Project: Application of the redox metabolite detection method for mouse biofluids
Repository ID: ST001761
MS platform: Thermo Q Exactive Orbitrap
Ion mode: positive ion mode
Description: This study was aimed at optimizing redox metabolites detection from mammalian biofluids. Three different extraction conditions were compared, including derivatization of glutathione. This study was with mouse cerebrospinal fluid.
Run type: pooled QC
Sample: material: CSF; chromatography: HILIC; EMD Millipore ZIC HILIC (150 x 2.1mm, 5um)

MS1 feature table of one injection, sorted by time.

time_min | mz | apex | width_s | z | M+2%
16.86 | 181.159 | 1.9e4 | 110 | - | -
16.86 | 121.040 | 1.7e4 | 78 | - | -
16.86 | 221.138 | 1.7e4 | 133 | - | -
16.88 | 462.924 | 3.7e4 | 29 | - | -
16.88 | 98.984 | 3.5e4 | 9 | - | -
16.88 | 277.957 | 2.3e4 | 66 | - | -
16.88 | 403.305 | 2.1e4 | 60 | - | -
16.88 | 340.267 | 1.7e4 | 23 | - | -
16.91 | 217.180 | 2.2e4 | 15 | - | -
16.91 | 441.945 | 2.1e4 | 14 | - | -
16.91 | 332.330 | 1.9e4 | 18 | - | -
16.91 | 156.102 | 1.8e4 | 15 | - | -
16.93 | 169.133 | 2.5e4 | 134 | - | -
16.93 | 352.971 | 2.2e4 | 151 | - | -
16.93 | 212.164 | 1.7e4 | 56 | - | -
16.93 | 156.149 | 1.7e4 | 21 | - | -
16.93 | 353.918 | 1.6e4 | 14 | - | -
16.96 | 453.902 | 2.4e4 | 87 | - | -
16.96 | 211.952 | 2.0e4 | 106 | - | -
16.96 | 261.120 | 1.6e4 | 27 | - | -
16.98 | 280.983 | 6.4e4 | 175 | - | -
16.98 | 225.196 | 2.0e4 | 229 | - | -
16.98 | 353.934 | 1.6e4 | 21 | - | -
16.98 | 191.143 | 1.6e4 | 12 | - | -
17.01 | 125.038 | 2.1e4 | 23 | - | -
17.01 | 121.086 | 2.1e4 | 167 | - | -
17.01 | 175.131 | 1.8e4 | 89 | - | -
17.04 | 414.005 | 7.0e4 | 8 | - | -
17.04 | 143.070 | 1.7e4 | 21 | - | -
17.04 | 164.107 | 1.7e4 | 38 | - | -
17.06 | 376.899 | 2.5e4 | 151 | - | -
17.06 | 539.163 | 2.1e4 | 148 | - | -
17.06 | 240.142 | 2.0e4 | 87 | - | -
17.06 | 198.112 | 1.8e4 | 68 | - | -
17.06 | 221.074 | 1.6e4 | 21 | - | -
17.09 | 373.944 | 2.3e4 | 94 | - | -
17.09 | 293.174 | 1.8e4 | 12 | - | -
17.09 | 316.187 | 1.8e4 | 21 | - | -
17.09 | 235.154 | 1.7e4 | 29 | - | -
17.11 | 251.046 | 2.1e4 | 104 | - | -
17.14 | 137.025 | 2.2e4 | 190 | - | -
17.14 | 179.128 | 2.2e4 | 32 | - | -
17.14 | 155.070 | 1.7e4 | 23 | - | -
17.14 | 260.997 | 1.6e4 | 29 | - | -
17.16 | 98.984 | 3.7e4 | 26 | - | -
17.16 | 252.159 | 2.3e4 | 60 | - | -
17.16 | 131.107 | 1.6e4 | 12 | - | -
17.19 | 266.914 | 1.9e4 | 11 | - | -
17.19 | 274.959 | 1.7e4 | 59 | - | -
17.19 | 157.028 | 1.6e4 | 11 | - | -
17.19 | 624.234 | 1.5e4 | 14 | - | -
17.21 | 143.154 | 1.9e4 | 39 | - | -
17.24 | 109.065 | 1.9e4 | 51 | - | -
17.24 | 154.948 | 1.6e4 | 45 | - | -
17.29 | 197.117 | 1.5e4 | 20 | - | -
17.31 | 375.937 | 7.1e4 | 238 | - | -
17.31 | 314.146 | 2.0e4 | 30 | - | -
17.31 | 154.086 | 2.0e4 | 136 | - | -
17.31 | 112.039 | 1.9e4 | 75 | - | -
17.31 | 211.096 | 1.7e4 | 29 | - | -
17.31 | 114.111 | 1.6e4 | 14 | - | -
17.36 | 200.201 | 1.8e4 | 68 | - | -
17.36 | 116.002 | 1.8e4 | 30 | - | -
17.36 | 390.877 | 1.7e4 | 41 | - | -
17.36 | 353.933 | 1.7e4 | 17 | - | -
17.36 | 298.922 | 1.6e4 | 33 | - | -
17.39 | 125.038 | 2.5e4 | 54 | - | -
17.39 | 124.097 | 2.1e4 | 57 | - | -
17.39 | 219.971 | 1.9e4 | 12 | - | -
17.39 | 173.165 | 1.8e4 | 27 | - | -
17.41 | 334.960 | 2.1e4 | 83 | - | -
17.41 | 312.899 | 1.9e4 | 71 | - | -
17.41 | 180.102 | 1.5e4 | 21 | - | -
17.44 | 127.087 | 2.0e4 | 98 | - | -
17.44 | 352.937 | 1.8e4 | 63 | - | -
17.44 | 180.086 | 1.8e4 | 14 | - | -
17.44 | 153.066 | 1.5e4 | 23 | - | -
17.46 | 141.066 | 2.0e4 | 89 | - | -
17.46 | 166.064 | 1.6e4 | 9 | - | -
17.49 | 311.944 | 7.0e4 | 166 | - | -
17.49 | 239.127 | 2.3e4 | 155 | - | -
17.49 | 250.086 | 1.7e4 | 20 | - | -
17.49 | 150.128 | 1.6e4 | 17 | - | -
17.51 | 378.900 | 5.6e4 | 190 | - | -
17.51 | 335.944 | 2.3e4 | 118 | - | -
17.51 | 116.071 | 2.1e4 | 80 | - | -
17.51 | 166.097 | 1.9e4 | 11 | - | -
17.51 | 172.141 | 1.9e4 | 17 | - | -
17.54 | 107.085 | 1.8e4 | 27 | - | -
17.54 | 371.101 | 1.6e4 | 23 | - | -
17.56 | 284.196 | 4.2e4 | 57 | - | -
17.56 | 175.119 | 3.4e4 | 15 | - | -
17.56 | 101.071 | 3.2e4 | 14 | - | -
17.56 | 170.117 | 2.4e4 | 18 | - | -
17.56 | 163.071 | 2.3e4 | 44 | - | -
17.56 | 370.981 | 2.2e4 | 113 | - | -
17.56 | 156.149 | 2.1e4 | 20 | - | -
17.56 | 118.086 | 2.0e4 | 124 | - | -
17.56 | 132.102 | 2.0e4 | 146 | - | -
17.56 | 129.066 | 1.8e4 | 121 | - | -
17.56 | 415.916 | 1.6e4 | 30 | - | -
17.56 | 211.200 | 1.6e4 | 20 | - | -
17.56 | 434.831 | 1.5e4 | 11 | - | -
17.59 | 140.107 | 1.6e4 | 109 | - | -
17.59 | 166.046 | 1.6e4 | 166 | - | -
17.59 | 111.080 | 1.6e4 | 42 | - | -
17.59 | 197.117 | 1.6e4 | 20 | - | -
17.61 | 413.883 | 2.7e4 | 125 | - | -
17.61 | 269.004 | 2.5e4 | 115 | - | -
17.64 | 187.096 | 2.2e4 | 103 | - | -
17.64 | 255.231 | 1.7e4 | 24 | - | -
17.64 | 494.848 | 1.6e4 | 12 | - | -
17.64 | 314.146 | 1.6e4 | 12 | - | -
17.64 | 437.924 | 1.5e4 | 14 | - | -
17.66 | 191.128 | 2.1e4 | 86 | - | -
17.66 | 234.134 | 2.1e4 | 29 | - | -
17.66 | 403.304 | 1.6e4 | 68 | - | -
17.66 | 353.918 | 1.6e4 | 71 | - | -
17.66 | 240.096 | 1.6e4 | 29 | - | -
17.66 | 155.070 | 1.5e4 | 29 | - | -
17.69 | 346.981 | 4.9e4 | 137 | - | -
17.69 | 125.107 | 2.1e4 | 60 | - | -
17.69 | 131.162 | 1.8e4 | 21 | - | -
17.69 | 143.154 | 1.6e4 | 9 | - | -
17.69 | 284.221 | 1.5e4 | 12 | - | -
17.71 | 181.939 | 4.5e4 | 36 | - | -
17.71 | 250.994 | 3.6e4 | 107 | - | -
17.71 | 166.107 | 2.2e4 | 122 | - | -
17.71 | 259.916 | 2.1e4 | 30 | - | -
17.71 | 152.071 | 1.8e4 | 42 | - | -
17.71 | 352.910 | 1.7e4 | 68 | - | -
17.74 | 257.967 | 9.6e4 | 186 | - | -
17.74 | 251.978 | 4.6e4 | 143 | - | -
17.74 | 337.940 | 2.5e4 | 158 | - | -
17.74 | 832.238 | 1.9e4 | 113 | - | -
17.74 | 125.060 | 1.9e4 | 50 | - | -
17.76 | 375.925 | 3.4e4 | 38 | - | -
17.76 | 164.107 | 1.9e4 | 27 | - | -
17.76 | 185.940 | 1.7e4 | 29 | - | -
17.79 | 176.103 | 3.4e4 | 33 | - | -
17.79 | 222.965 | 2.7e4 | 42 | - | -
17.79 | 212.164 | 1.9e4 | 14 | - | -
17.79 | 137.060 | 1.8e4 | 75 | - | -
17.79 | 220.133 | 1.6e4 | 9 | - | -
17.79 | 260.997 | 1.6e4 | 39 | - | -
17.81 | 102.013 | 4.1e4 | 164 | - | -
17.86 | 452.880 | 4.2e4 | 152 | - | -
17.86 | 235.154 | 2.0e4 | 26 | - | -
17.86 | 185.184 | 1.9e4 | 48 | - | -
17.86 | 230.175 | 1.7e4 | 18 | - | -
17.86 | 390.877 | 1.7e4 | 65 | - | -
17.86 | 266.914 | 1.6e4 | 50 | - | -
17.86 | 126.066 | 1.5e4 | 18 | - | -
17.89 | 172.097 | 2.6e4 | 196 | - | -
17.89 | 126.091 | 2.1e4 | 89 | - | -
17.92 | 335.906 | 2.3e4 | 107 | - | -
17.92 | 222.946 | 1.6e4 | 26 | - | -
17.94 | 155.990 | 3.5e4 | 103 | - | -
17.94 | 293.934 | 1.7e4 | 32 | - | -
17.94 | 304.936 | 1.5e4 | 38 | - | -
17.97 | 179.990 | 3.3e4 | 172 | - | -
17.97 | 179.091 | 1.7e4 | 18 | - | -
17.97 | 199.997 | 1.6e4 | 38 | - | -
17.97 | 434.832 | 1.6e4 | 14 | - | -
17.99 | 352.920 | 5.8e4 | 91 | - | -
17.99 | 375.902 | 3.4e4 | 71 | - | -
17.99 | 144.102 | 1.7e4 | 121 | - | -
18.02 | 221.017 | 4.7e4 | 134 | - | -
18.02 | 277.957 | 2.2e4 | 60 | - | -
18.02 | 211.200 | 1.7e4 | 29 | - | -
18.02 | 360.863 | 1.7e4 | 30 | - | -
18.02 | 143.070 | 1.6e4 | 12 | - | -
18.02 | 183.939 | 1.6e4 | 11 | - | -
18.04 | 139.018 | 9.3e4 | 9 | - | -
18.04 | 156.102 | 1.9e4 | 66 | - | -
18.04 | 227.127 | 1.6e4 | 33 | - | -
18.09 | 256.983 | 5.6e4 | 124 | - | -
18.09 | 125.038 | 2.4e4 | 15 | - | -
18.09 | 416.871 | 2.2e4 | 36 | - | -
18.09 | 136.076 | 2.0e4 | 261 | - | -
18.09 | 298.959 | 1.8e4 | 80 | - | -
18.09 | 170.117 | 1.6e4 | 15 | - | -
18.12 | 174.001 | 9.5e4 | 145 | - | -
18.12 | 300.923 | 4.8e4 | 124 | - | -
18.12 | 220.199 | 2.1e4 | 14 | - | -
18.12 | 305.251 | 2.1e4 | 77 | - | -
18.12 | 121.086 | 2.1e4 | 71 | - | -
18.12 | 297.947 | 2.0e4 | 59 | - | -
18.12 | 190.050 | 1.8e4 | 14 | - | -
18.12 | 183.174 | 1.7e4 | 11 | - | -
18.12 | 538.839 | 1.6e4 | 23 | - | -
18.12 | 314.146 | 1.5e4 | 8 | - | -
18.14 | 180.003 | 2.5e4 | 115 | - | -
18.14 | 151.075 | 2.1e4 | 160 | - | -
18.14 | 219.971 | 2.1e4 | 81 | - | -
18.14 | 299.956 | 1.8e4 | 38 | - | -
18.14 | 250.086 | 1.6e4 | 24 | - | -
18.17 | 121.101 | 2.5e4 | 272 | - | -
18.17 | 109.065 | 1.8e4 | 33 | - | -
18.19 | 178.956 | 1.9e4 | 12 | - | -
18.19 | 150.091 | 1.9e4 | 115 | - | -
18.22 | 412.849 | 2.6e4 | 65 | - | -
18.22 | 288.195 | 2.1e4 | 95 | - | -
18.22 | 476.198 | 1.8e4 | 48 | - | -
18.22 | 146.081 | 1.6e4 | 11 | - | -
18.24 | 196.967 | 6.5e4 | 106 | - | -
18.24 | 164.103 | 3.8e4 | 51 | - | -
18.24 | 276.940 | 2.2e4 | 47 | - | -
18.24 | 129.127 | 2.1e4 | 68 | - | -
18.24 | 488.394 | 2.0e4 | 18 | - | -
18.27 | 418.892 | 3.2e4 | 95 | - | -
18.27 | 352.936 | 2.7e4 | 45 | - | -
18.27 | 275.978 | 2.4e4 | 158 | - | -
18.27 | 182.009 | 2.0e4 | 83 | - | -
18.27 | 174.947 | 1.9e4 | 11 | - | -
18.27 | 203.993 | 1.8e4 | 39 | - | -
18.29 | 145.122 | 2.3e4 | 335 | - | -
18.29 | 116.002 | 2.0e4 | 26 | - | -
18.29 | 278.268 | 1.7e4 | 53 | - | -
18.32 | 125.038 | 2.3e4 | 23 | - | -
18.32 | 240.096 | 1.7e4 | 26 | - | -
18.32 | 298.959 | 1.6e4 | 12 | - | -
18.32 | 191.128 | 1.5e4 | 11 | - | -
18.34 | 98.984 | 3.2e4 | 14 | - | -
18.34 | 256.933 | 2.3e4 | 121 | - | -
18.34 | 116.107 | 2.2e4 | 284 | - | -
18.34 | 210.170 | 2.1e4 | 11 | - | -
18.34 | 453.874 | 2.0e4 | 56 | - | -
18.34 | 107.085 | 1.6e4 | 23 | - | -
18.34 | 196.126 | 1.6e4 | 9 | - | -
18.37 | 139.018 | 7.9e4 | 6 | - | -
18.37 | 167.143 | 2.5e4 | 45 | - | -
18.37 | 180.044 | 1.8e4 | 30 | - | -
18.37 | 217.180 | 1.7e4 | 44 | - | -
18.37 | 181.159 | 1.6e4 | 29 | - | -
18.39 | 173.117 | 2.1e4 | 134 | - | -
18.39 | 96.044 | 1.6e4 | 21 | - | -
18.42 | 118.068 | 2.7e4 | 176 | - | -
18.42 | 145.019 | 2.2e4 | 158 | - | -
18.42 | 144.043 | 2.2e4 | 149 | - | -
18.42 | 149.096 | 2.1e4 | 45 | - | -
18.42 | 125.060 | 1.8e4 | 38 | - | -
18.42 | 240.142 | 1.7e4 | 59 | - | -
18.44 | 119.039 | 6.9e4 | 104 | - | -
18.44 | 225.196 | 2.4e4 | 33 | - | -
18.44 | 140.107 | 2.1e4 | 57 | - | -
18.44 | 125.037 | 2.0e4 | 23 | - | -
18.44 | 137.132 | 1.7e4 | 53 | - | -
18.47 | 150.112 | 3.6e4 | 98 | - | -
18.47 | 334.872 | 3.1e4 | 137 | - | -
18.47 | 198.112 | 1.7e4 | 36 | - | -
18.47 | 260.997 | 1.6e4 | 9 | - | -
18.47 | 230.175 | 1.5e4 | 30 | - | -
18.49 | 120.023 | 8.8e4 | 161 | - | -
18.49 | 96.081 | 1.9e4 | 35 | - | -
18.49 | 116.016 | 1.8e4 | 87 | - | -
18.52 | 557.245 | 1.7e4 | 23 | - | -
18.52 | 275.163 | 1.6e4 | 14 | - | -
18.54 | 400.882 | 3.2e4 | 95 | - | -
18.54 | 151.075 | 2.4e4 | 56 | - | -
18.54 | 366.869 | 1.9e4 | 17 | - | -
18.54 | 116.002 | 1.7e4 | 9 | - | -
18.57 | 686.199 | 2.5e4 | 78 | - | -
18.57 | 312.899 | 2.5e4 | 81 | - | -
18.57 | 170.117 | 2.0e4 | 53 | - | -
18.57 | 374.866 | 1.8e4 | 21 | - | -
18.57 | 266.914 | 1.6e4 | 33 | - | -
18.57 | 221.138 | 1.6e4 | 14 | - | -
18.59 | 298.959 | 2.0e4 | 17 | - | -
18.59 | 274.959 | 2.0e4 | 57 | - | -
18.59 | 121.040 | 1.5e4 | 44 | - | -
18.62 | 132.102 | 2.4e4 | 78 | - | -
18.62 | 229.143 | 1.9e4 | 9 | - | -
18.62 | 293.174 | 1.7e4 | 59 | - | -
18.64 | 215.973 | 2.9e4 | 95 | - | -
18.64 | 180.102 | 1.8e4 | 18 | - | -
18.64 | 212.164 | 1.8e4 | 26 | - | -
18.64 | 252.159 | 1.8e4 | 17 | - | -
18.64 | 150.128 | 1.6e4 | 36 | - | -
18.64 | 251.164 | 1.6e4 | 27 | - | -
18.67 | 360.863 | 2.7e4 | 53 | - | -
18.67 | 200.951 | 2.2e4 | 41 | - | -
18.67 | 137.060 | 1.8e4 | 30 | - | -
18.67 | 156.003 | 1.6e4 | 14 | - | -
18.69 | 137.096 | 3.0e4 | 29 | - | -
18.69 | 297.925 | 2.6e4 | 39 | - | -
18.69 | 440.874 | 2.3e4 | 84 | - | -
18.69 | 198.962 | 1.7e4 | 42 | - | -
18.69 | 302.868 | 1.7e4 | 15 | - | -
18.69 | 143.154 | 1.6e4 | 53 | - | -
18.72 | 414.005 | 8.3e4 | 17 | - | -
18.72 | 98.984 | 3.8e4 | 15 | - | -
18.72 | 418.960 | 3.5e4 | 14 | - | -
18.72 | 172.141 | 1.6e4 | 36 | - | -
18.74 | 237.196 | 2.5e4 | 84 | - | -
18.74 | 199.133 | 2.0e4 | 80 | - | -
18.74 | 116.071 | 1.9e4 | 32 | - | -
18.74 | 240.096 | 1.7e4 | 21 | - | -
18.77 | 200.172 | 2.6e4 | 228 | - | -
18.77 | 260.912 | 2.5e4 | 77 | - | -
18.77 | 129.066 | 1.8e4 | 59 | - | -
18.77 | 193.159 | 1.6e4 | 17 | - | -
18.80 | 139.018 | 9.1e4 | 21 | - | -
18.80 | 438.840 | 3.9e4 | 124 | - | -
18.80 | 178.956 | 2.0e4 | 35 | - | -
18.80 | 137.071 | 1.8e4 | 134 | - | -
18.80 | 453.902 | 1.6e4 | 21 | - | -
18.80 | 211.133 | 1.6e4 | 14 | - | -
18.82 | 422.864 | 5.3e4 | 63 | - | -
18.82 | 156.102 | 2.0e4 | 39 | - | -
18.82 | 124.076 | 1.8e4 | 60 | - | -
18.82 | 180.939 | 1.7e4 | 47 | - | -
18.82 | 314.146 | 1.6e4 | 11 | - | -
18.85 | 98.984 | 3.4e4 | 14 | - | -
18.85 | 338.894 | 2.5e4 | 68 | - | -
18.85 | 299.956 | 1.9e4 | 21 | - | -
18.85 | 126.066 | 1.8e4 | 11 | - | -
18.85 | 229.143 | 1.7e4 | 11 | - | -
18.85 | 416.871 | 1.6e4 | 23 | - | -
18.87 | 278.927 | 2.0e4 | 54 | - | -
18.87 | 125.037 | 1.7e4 | 21 | - | -
18.90 | 340.915 | 3.2e4 | 69 | - | -
18.90 | 305.251 | 2.0e4 | 26 | - | -
18.90 | 182.023 | 1.9e4 | 60 | - | -
18.90 | 143.070 | 1.6e4 | 18 | - | -
18.92 | 219.983 | 9.6e4 | 151 | - | -
18.92 | 378.876 | 5.2e4 | 134 | - | -
18.92 | 195.983 | 3.1e4 | 89 | - | -
18.92 | 760.217 | 2.5e4 | 115 | - | -
18.92 | 158.117 | 2.2e4 | 35 | - | -
18.92 | 460.822 | 1.8e4 | 23 | - | -
18.92 | 480.827 | 1.7e4 | 12 | - | -
18.95 | 120.972 | 4.7e4 | 110 | - | -
18.95 | 300.897 | 4.6e4 | 24 | - | -
18.95 | 214.939 | 2.3e4 | 42 | - | -
18.95 | 440.837 | 1.9e4 | 51 | - | -
18.95 | 528.828 | 1.7e4 | 20 | - | -
18.95 | 149.096 | 1.6e4 | 8 | - | -
18.95 | 327.077 | 1.6e4 | 18 | - | -
18.95 | 127.087 | 1.5e4 | 17 | - | -
18.97 | 400.856 | 6.0e4 | 41 | - | -
18.97 | 422.838 | 2.2e4 | 44 | - | -
18.97 | 540.795 | 2.0e4 | 9 | - | -
18.97 | 194.154 | 1.8e4 | 21 | - | -
18.97 | 231.159 | 1.7e4 | 56 | - | -
18.97 | 221.138 | 1.6e4 | 12 | - | -
19.00 | 178.122 | 2.4e4 | 330 | - | -
19.00 | 322.905 | 2.1e4 | 38 | - | -
19.02 | 139.018 | 5.6e4 | 15 | - | -
19.02 | 322.879 | 4.8e4 | 12 | - | -
19.02 | 550.813 | 3.0e4 | 36 | - | -
19.02 | 384.879 | 3.0e4 | 9 | - | -
19.02 | 202.068 | 2.9e4 | 21 | - | -
19.02 | 280.911 | 2.8e4 | 18 | - | -
19.02 | 203.183 | 2.4e4 | 30 | - | -
19.02 | 184.920 | 2.4e4 | 21 | - | -
19.02 | 344.887 | 2.3e4 | 24 | - | -
19.02 | 466.827 | 2.2e4 | 27 | - | -
19.02 | 133.101 | 2.0e4 | 308 | - | -
19.02 | 234.134 | 1.8e4 | 69 | - | -
19.02 | 164.107 | 1.7e4 | 20 | - | -
19.05 | 242.914 | 9.2e4 | 21 | - | -
19.05 | 226.936 | 8.2e4 | 18 | - | -
19.05 | 366.868 | 4.5e4 | 11 | - | -
19.05 | 202.933 | 3.7e4 | 11 | - | -
19.05 | 388.851 | 3.6e4 | 9 | - | -
19.05 | 262.912 | 2.5e4 | 14 | - | -
19.05 | 125.060 | 2.4e4 | 29 | - | -
19.05 | 142.005 | 2.0e4 | 42 | - | -
19.05 | 179.128 | 1.8e4 | 20 | - | -
19.05 | 240.943 | 1.7e4 | 8 | - | -
19.07 | 454.842 | 5.8e4 | 17 | - | -
19.07 | 284.920 | 5.8e4 | 17 | - | -
19.07 | 240.930 | 5.5e4 | 14 | - | -
19.07 | 250.891 | 5.5e4 | 17 | - | -
19.07 | 378.904 | 4.5e4 | 24 | - | -
19.07 | 306.902 | 4.5e4 | 14 | - | -
19.07 | 290.884 | 4.2e4 | 18 | - | -
19.07 | 534.812 | 3.3e4 | 11 | - | -
19.07 | 280.923 | 2.8e4 | 15 | - | -
19.07 | 268.103 | 2.5e4 | 375 | - | -
19.07 | 472.833 | 2.3e4 | 11 | - | -
19.07 | 155.118 | 2.1e4 | 26 | - | -
19.07 | 227.200 | 2.1e4 | 41 | - | -
19.07 | 371.315 | 1.7e4 | 12 | - | -
19.07 | 362.871 | 1.6e4 | 8 | - | -
19.07 | 141.127 | 1.5e4 | 33 | - | -
19.10 | 414.849 | 9.4e4 | 17 | - | -
19.10 | 292.908 | 7.6e4 | 15 | - | -
19.10 | 206.943 | 6.1e4 | 75 | - | -
19.10 | 586.785 | 5.3e4 | 18 | - | -
19.10 | 312.907 | 5.0e4 | 72 | - | -
19.10 | 358.879 | 4.2e4 | 17 | - | -
19.10 | 480.821 | 4.1e4 | 17 | - | -
19.10 | 398.872 | 4.0e4 | 14 | - | -
19.10 | 186.196 | 3.8e4 | 48 | - | -
19.10 | 464.843 | 3.3e4 | 18 | - | -
19.10 | 356.855 | 3.1e4 | 12 | - | -
19.10 | 348.878 | 2.4e4 | 17 | - | -
19.10 | 494.815 | 2.2e4 | 9 | - | -
